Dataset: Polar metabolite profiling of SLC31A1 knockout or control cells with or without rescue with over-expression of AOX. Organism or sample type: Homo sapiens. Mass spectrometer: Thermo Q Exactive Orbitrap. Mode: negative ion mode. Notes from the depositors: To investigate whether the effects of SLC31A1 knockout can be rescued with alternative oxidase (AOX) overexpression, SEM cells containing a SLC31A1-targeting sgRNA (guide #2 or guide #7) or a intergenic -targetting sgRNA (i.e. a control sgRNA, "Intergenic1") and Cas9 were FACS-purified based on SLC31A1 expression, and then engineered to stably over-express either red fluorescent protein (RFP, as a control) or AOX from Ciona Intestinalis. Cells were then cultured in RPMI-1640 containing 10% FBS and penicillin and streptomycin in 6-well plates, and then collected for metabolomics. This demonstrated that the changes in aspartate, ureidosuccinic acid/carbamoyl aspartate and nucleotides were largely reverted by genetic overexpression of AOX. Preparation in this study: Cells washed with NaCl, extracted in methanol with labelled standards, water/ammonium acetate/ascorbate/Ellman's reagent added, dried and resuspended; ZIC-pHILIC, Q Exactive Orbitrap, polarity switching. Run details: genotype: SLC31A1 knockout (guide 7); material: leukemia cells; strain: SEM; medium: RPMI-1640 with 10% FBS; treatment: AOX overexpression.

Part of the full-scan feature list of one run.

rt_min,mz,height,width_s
7.09,99.009,2.2e6,13
7.12,105.019,2.0e7,6
7.12,181.992,4.0e6,64
7.12,461.075,2.2e6,20
7.12,293.052,1.7e6,41
7.14,261.062,3.5e7,24
7.17,305.033,2.0e6,16
7.18,367.007,2.7e6,54
7.19,105.019,3.5e7,18
7.19,219.032,4.5e6,16
7.21,89.024,1.0e7,12
7.21,171.030,7.8e6,25
7.26,190.094,1.7e6,15
7.34,257.031,1.8e6,19
7.36,394.966,1.8e8,3
7.36,257.982,1.0e8,3
7.36,306.986,3.2e7,3
7.36,138.986,1.9e7,6
7.36,152.989,1.5e7,6
7.36,229.987,1.3e7,3
7.36,169.992,9.4e6,6
7.36,350.976,5.9e6,3
7.36,122.991,3.3e6,6
7.36,273.977,2.0e6,3
7.36,275.980,1.9e6,4
7.36,110.991,1.7e6,6
7.36,276.988,1.6e6,3
7.46,323.063,3.3e6,25
7.46,365.994,2.1e6,28
7.51,94.981,4.3e6,37
7.61,396.962,2.5e6,3
7.61,277.038,2.3e6,12
7.61,363.038,2.3e6,14
7.66,130.015,7.8e6,27
7.66,131.035,2.9e6,12
7.66,88.004,2.9e6,20
7.71,173.009,7.2e6,37
7.71,142.999,1.8e6,15
7.71,355.053,1.7e6,25
7.74,257.982,3.4e6,3
